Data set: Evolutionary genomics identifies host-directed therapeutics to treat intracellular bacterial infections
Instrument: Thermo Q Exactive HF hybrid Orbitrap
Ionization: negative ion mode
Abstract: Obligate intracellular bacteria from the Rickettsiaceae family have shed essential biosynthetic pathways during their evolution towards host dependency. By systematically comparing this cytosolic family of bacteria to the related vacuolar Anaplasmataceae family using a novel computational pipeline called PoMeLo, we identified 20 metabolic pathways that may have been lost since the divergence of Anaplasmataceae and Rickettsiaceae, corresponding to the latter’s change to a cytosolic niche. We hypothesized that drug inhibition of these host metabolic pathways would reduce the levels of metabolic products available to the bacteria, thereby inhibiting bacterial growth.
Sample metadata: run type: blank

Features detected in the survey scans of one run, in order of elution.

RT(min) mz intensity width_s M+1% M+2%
5.51 242.1758 2.3e5 4 - -
5.51 365.3423 1.9e5 6 - -
5.51 402.2942 1.7e5 5 - -
5.51 488.3599 1.7e5 4 - -
5.51 652.5248 1.4e5 8 - -
5.51 465.3255 1.3e5 6 - -
5.52 421.2990 2.0e5 5 - -
5.52 407.2833 1.7e5 4 - -
5.52 256.0829 1.5e5 6 - -
5.52 519.3540 1.5e5 5 - -
5.52 637.5047 1.5e5 19 - -
5.52 793.5999 2.7e5 4 - -
5.52 766.3162 1.9e5 3 - -
5.52 337.3113 1.5e5 6 - -
5.53 897.6023 2.1e5 7 - -
5.53 391.2737 1.6e5 4 - -
5.53 338.1973 1.5e5 4 - -
5.53 768.3580 1.3e5 3 - -
5.54 728.2897 2.9e5 3 - -
5.54 800.3193 2.6e5 4 - -
5.54 947.5963 2.6e5 7 - -
5.54 437.2907 2.0e5 13 - -
5.54 782.3736 1.6e5 2 - -
5.54 784.3526 1.5e5 3 - -
5.54 878.6027 1.2e5 3 - -
5.54 536.3871 1.2e5 4 - -
5.54 413.2914 1.2e5 4 - -
5.54 339.3266 1.1e5 5 - -
5.54 798.3682 2.7e5 3 44 -
5.54 787.3069 1.6e5 2 - -
5.54 434.3381 1.0e5 3 - -
5.55 467.4103 1.9e5 10 - -
5.55 703.5526 1.8e5 2 - -
5.55 602.4472 1.6e5 4 - -
5.56 374.2732 1.0e5 3 - -
5.57 636.5183 8.8e4 3 - -
5.57 708.5276 1.1e5 3 - -
5.57 413.3639 8.6e4 4 - -
5.57 452.3359 7.8e4 3 - -
5.57 285.2708 6.7e4 3 - -
5.58 393.3739 1.2e5 5 - -
5.59 531.3660 9.7e4 5 - -
5.59 266.1514 8.1e4 12 - -
5.59 686.5376 7.9e4 4 - -
5.60 449.3615 2.6e5 4 31 -
5.60 658.5092 2.4e5 4 - -
5.60 724.3314 1.6e5 5 - -
5.60 463.3458 1.4e5 9 - -
5.60 666.5107 7.3e4 6 - -
5.60 674.4823 1.6e5 4 - -
5.60 435.3454 1.1e5 4 - -
5.60 355.1874 1.0e5 5 - -
5.60 762.3839 9.0e4 3 - -
5.60 517.3490 8.9e4 4 - -
5.60 277.1815 7.7e4 4 - -
5.61 662.4817 2.8e5 4 - -
5.61 686.4670 2.5e5 5 - -
5.61 656.5071 1.9e5 4 - -
5.61 611.4896 1.0e5 5 - -
5.61 393.1718 7.1e4 4 - -
5.62 395.2658 2.0e5 12 - -
5.62 659.4861 1.0e5 3 - -
5.62 699.6333 9.4e4 3 - -
5.62 338.1973 9.2e4 6 - -
5.62 784.3358 7.4e4 2 - -
5.62 608.4505 1.6e5 4 - -
5.62 661.4855 1.2e5 4 - -
5.62 733.4538 6.6e4 3 - -
5.63 525.3719 9.0e4 6 - -
5.63 308.2676 8.4e4 11 - -
5.63 789.4784 8.4e4 7 - -
5.63 615.4965 8.1e4 2 - -
5.63 754.3409 7.5e4 3 - -
5.63 772.2676 2.7e5 4 - -
5.63 783.3331 2.3e5 4 - -
5.63 257.2393 1.1e5 4 - -
5.63 667.5163 8.2e4 12 - -
5.64 757.3161 2.7e5 4 - -
5.64 837.2788 1.6e5 5 - -
5.64 706.3206 1.5e5 5 - -
5.64 310.2832 8.7e4 2 - -
5.64 561.3040 8.6e4 8 - -
5.64 289.0872 7.0e4 10 - -
5.64 745.2802 6.5e4 4 - -
5.64 773.3103 2.2e5 4 36 -
5.64 459.3273 9.7e4 9 - -
5.64 586.3278 8.7e4 9 - -
5.65 705.5648 1.3e5 13 - -
5.65 282.2800 1.3e5 3 - -
5.65 375.9850 7.2e4 8 - -
5.65 835.2640 1.6e5 4 53 -
5.66 794.5309 2.1e5 4 48 -
5.66 777.5406 1.7e5 4 54 -
5.66 662.5371 1.1e5 5 - -
5.66 773.2719 9.7e4 3 - -
5.66 664.5533 7.7e4 5 - -
5.67 708.5492 2.4e5 4 - -
5.67 747.4305 1.4e5 12 - -
5.67 859.5443 1.1e5 4 - -
5.67 636.5211 1.1e5 5 - -
